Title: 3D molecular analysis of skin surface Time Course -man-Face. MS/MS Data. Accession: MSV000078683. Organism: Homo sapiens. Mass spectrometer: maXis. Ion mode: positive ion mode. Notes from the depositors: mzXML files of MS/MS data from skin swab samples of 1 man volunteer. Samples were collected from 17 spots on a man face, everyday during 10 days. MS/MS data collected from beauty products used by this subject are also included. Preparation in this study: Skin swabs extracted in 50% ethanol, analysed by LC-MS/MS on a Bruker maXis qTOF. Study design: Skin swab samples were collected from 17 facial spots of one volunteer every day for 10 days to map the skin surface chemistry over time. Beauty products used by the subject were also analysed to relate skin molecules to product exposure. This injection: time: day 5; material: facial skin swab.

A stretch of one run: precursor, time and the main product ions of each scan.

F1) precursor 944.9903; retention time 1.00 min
527.987 : 51
604.775 : 39
676.854 : 29
678.958 : 29
690.468 : 53
715.852 : 18
816.060 : 42
922.152 : 33
944.982 : 100

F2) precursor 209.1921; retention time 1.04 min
131.043 : 93
144.000 : 72
148.060 : 100
183.013 : 82

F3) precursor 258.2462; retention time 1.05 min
105.863 : 54
109.104 : 44
173.150 : 50
201.178 : 33
215.167 : 43
215.208 : 40
220.111 : 43
223.128 : 46
229.222 : 36
243.131 : 100
244.131 : 38
256.270 : 61
258.249 : 35

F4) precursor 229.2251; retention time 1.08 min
95.111 : 88
110.100 : 67
116.068 : 71
135.118 : 71
139.115 : 74
153.961 : 100
169.019 : 84
169.050 : 69
183.121 : 72
184.128 : 84
191.073 : 71
195.152 : 93
196.132 : 93
211.108 : 72

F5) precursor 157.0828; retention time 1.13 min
97.968 : 100
123.084 : 100
131.171 : 100
133.088 : 87

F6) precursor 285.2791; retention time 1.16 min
112.116 : 50
133.062 : 51
139.108 : 49
205.906 : 50
220.974 : 52
243.226 : 100
244.022 : 52
244.237 : 49
246.988 : 54
247.038 : 66
257.251 : 88
283.160 : 50
283.269 : 46
285.276 : 48

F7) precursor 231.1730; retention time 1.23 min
96.091 : 43
103.071 : 32
116.072 : 43
118.090 : 48
120.062 : 35
128.941 : 34
155.000 : 33
183.113 : 35
188.932 : 35
193.127 : 35
195.107 : 32
229.117 : 34
229.159 : 100
229.219 : 79

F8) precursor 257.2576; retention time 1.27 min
91.054 : 73
103.078 : 63
112.952 : 61
123.121 : 70
131.118 : 59
159.098 : 74
163.150 : 65
167.004 : 77
167.143 : 100
174.846 : 59
208.148 : 57
219.910 : 60
224.193 : 56
239.027 : 61

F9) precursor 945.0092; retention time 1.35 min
198.085 : 90
350.936 : 53
373.410 : 57
555.013 : 78
561.262 : 80
595.132 : 82
666.999 : 100
671.417 : 82
674.143 : 57
804.429 : 75
841.186 : 65
867.186 : 63
902.338 : 69
941.483 : 84

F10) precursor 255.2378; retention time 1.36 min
101.059 : 54
115.075 : 48
125.128 : 57
131.107 : 40
139.109 : 54
149.093 : 58
157.121 : 57
181.152 : 70
188.014 : 38
199.170 : 63
219.210 : 100
236.970 : 66
237.230 : 45
240.241 : 48

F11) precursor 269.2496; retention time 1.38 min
93.066 : 34
95.085 : 47
99.082 : 51
172.146 : 41
189.916 : 32
227.027 : 36
229.122 : 34
229.217 : 100
230.220 : 33
233.225 : 36
243.062 : 37
264.747 : 37
267.118 : 42
267.154 : 38

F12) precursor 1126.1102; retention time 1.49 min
86.884 : 38
146.052 : 30
159.098 : 31
188.068 : 100
205.053 : 32
206.097 : 32
249.060 : 34
622.682 : 29
690.922 : 33
753.011 : 38
884.344 : 31
920.611 : 29
922.073 : 30
950.156 : 29

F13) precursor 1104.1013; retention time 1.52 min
183.098 : 100
318.797 : 29
439.110 : 26
478.391 : 28
643.479 : 35
749.111 : 21
902.613 : 43
905.815 : 44
922.018 : 19
943.958 : 38
944.013 : 34
1035.737 : 27
1042.724 : 26
1049.915 : 20

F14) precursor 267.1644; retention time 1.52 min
125.099 : 28
137.094 : 33
139.108 : 38
142.124 : 44
152.965 : 26
153.993 : 40
177.161 : 44
189.047 : 30
189.075 : 21
205.198 : 44
233.222 : 27
247.219 : 27
265.141 : 100
265.177 : 31

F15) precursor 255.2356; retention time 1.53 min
97.071 : 26
101.099 : 26
108.088 : 34
125.097 : 28
135.121 : 34
148.060 : 26
181.160 : 27
195.906 : 34
197.070 : 26
215.024 : 32
215.202 : 34
219.209 : 100
223.752 : 34
237.220 : 50

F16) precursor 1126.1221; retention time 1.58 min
143.811 : 33
146.061 : 49
188.071 : 100
205.100 : 33
291.227 : 40
642.576 : 35
662.428 : 48
695.492 : 41
708.962 : 40
760.233 : 35
807.367 : 32
921.832 : 43
922.021 : 35
994.924 : 34

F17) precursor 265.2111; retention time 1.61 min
107.080 : 69
128.051 : 55
140.912 : 57
155.109 : 54
183.097 : 62
185.944 : 69
189.072 : 68
205.093 : 52
229.143 : 100
240.247 : 91
241.035 : 55
245.081 : 48
249.082 : 78
263.126 : 89

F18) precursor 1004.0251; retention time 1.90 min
311.119 : 25
694.358 : 39
763.143 : 37
826.016 : 36
851.046 : 17
861.394 : 25
879.338 : 26
895.834 : 13
921.898 : 44
943.940 : 32
943.991 : 100
944.986 : 29
945.996 : 14
967.233 : 27

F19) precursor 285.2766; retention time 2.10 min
156.082 : 29
171.134 : 50
209.108 : 30
219.212 : 32
225.811 : 57
227.093 : 38
237.141 : 49
237.223 : 39
243.239 : 52
247.239 : 45
261.238 : 31
266.076 : 50
268.259 : 46
283.156 : 100

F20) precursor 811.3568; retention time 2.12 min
110.067 : 27
267.106 : 40
381.184 : 52
419.172 : 32
508.025 : 25
683.316 : 27
694.983 : 23
716.874 : 29
720.572 : 25
755.121 : 32
778.266 : 26
784.235 : 28
809.624 : 24
811.358 : 100

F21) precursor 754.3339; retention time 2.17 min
110.065 : 23
404.315 : 22
451.119 : 29
463.187 : 21
463.286 : 24
503.156 : 21
642.061 : 25
656.036 : 35
665.187 : 21
669.202 : 22
683.264 : 23
733.031 : 26
750.589 : 30
754.330 : 100

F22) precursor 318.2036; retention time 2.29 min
102.092 : 48
118.068 : 44
137.013 : 44
144.076 : 52
164.051 : 56
187.111 : 60
188.047 : 70
188.072 : 46
219.132 : 44
231.127 : 43
257.076 : 58
260.088 : 56
301.159 : 46
316.214 : 100

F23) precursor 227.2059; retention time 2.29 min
98.973 : 35
111.082 : 41
113.963 : 36
127.106 : 48
137.103 : 42
168.011 : 42
169.075 : 37
183.008 : 37
191.177 : 34
192.103 : 34
206.892 : 43
218.805 : 35
225.111 : 100
225.210 : 39

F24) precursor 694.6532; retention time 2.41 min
136.073 : 23
238.117 : 21
255.010 : 22
309.139 : 21
406.219 : 23
442.139 : 22
515.599 : 21
560.857 : 21
684.920 : 28
688.309 : 22
690.130 : 29
691.655 : 22
691.791 : 24
694.653 : 100

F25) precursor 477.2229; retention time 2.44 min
160.079 : 72
191.987 : 65
209.086 : 76
215.138 : 87
217.142 : 66
227.097 : 72
247.135 : 100
251.093 : 68
298.857 : 75
372.192 : 92
440.078 : 66
459.955 : 66
462.464 : 93
474.560 : 79

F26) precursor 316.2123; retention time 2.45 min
102.098 : 22
112.963 : 28
133.049 : 21
149.057 : 22
166.061 : 25
170.058 : 34
174.105 : 23
187.111 : 25
201.125 : 24
251.141 : 28
268.064 : 25
273.211 : 21
309.174 : 23
316.210 : 100

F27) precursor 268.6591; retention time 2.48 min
89.035 : 47
109.065 : 42
121.105 : 42
197.167 : 47
210.117 : 44
223.157 : 45
229.219 : 79
230.216 : 43
233.225 : 47
235.059 : 52
253.103 : 50
255.022 : 53
267.117 : 47
267.155 : 100

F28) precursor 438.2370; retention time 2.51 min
118.030 : 60
197.140 : 59
223.122 : 80
311.098 : 63
381.398 : 57
412.149 : 71
414.982 : 90
417.154 : 76
420.225 : 96
426.203 : 94
426.700 : 66
435.477 : 91
436.499 : 86
438.238 : 100

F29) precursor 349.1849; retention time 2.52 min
118.019 : 24
180.130 : 26
185.082 : 21
199.148 : 22
207.105 : 26
215.101 : 24
218.073 : 25
226.144 : 23
227.210 : 21
253.119 : 21
289.077 : 27
340.652 : 24
341.207 : 29
349.182 : 100

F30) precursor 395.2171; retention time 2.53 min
154.028 : 17
185.168 : 28
213.156 : 41
229.225 : 15
249.126 : 18
281.156 : 22
308.139 : 20
311.193 : 15
312.170 : 15
337.186 : 23
337.691 : 24
391.028 : 15
393.156 : 17
393.206 : 100
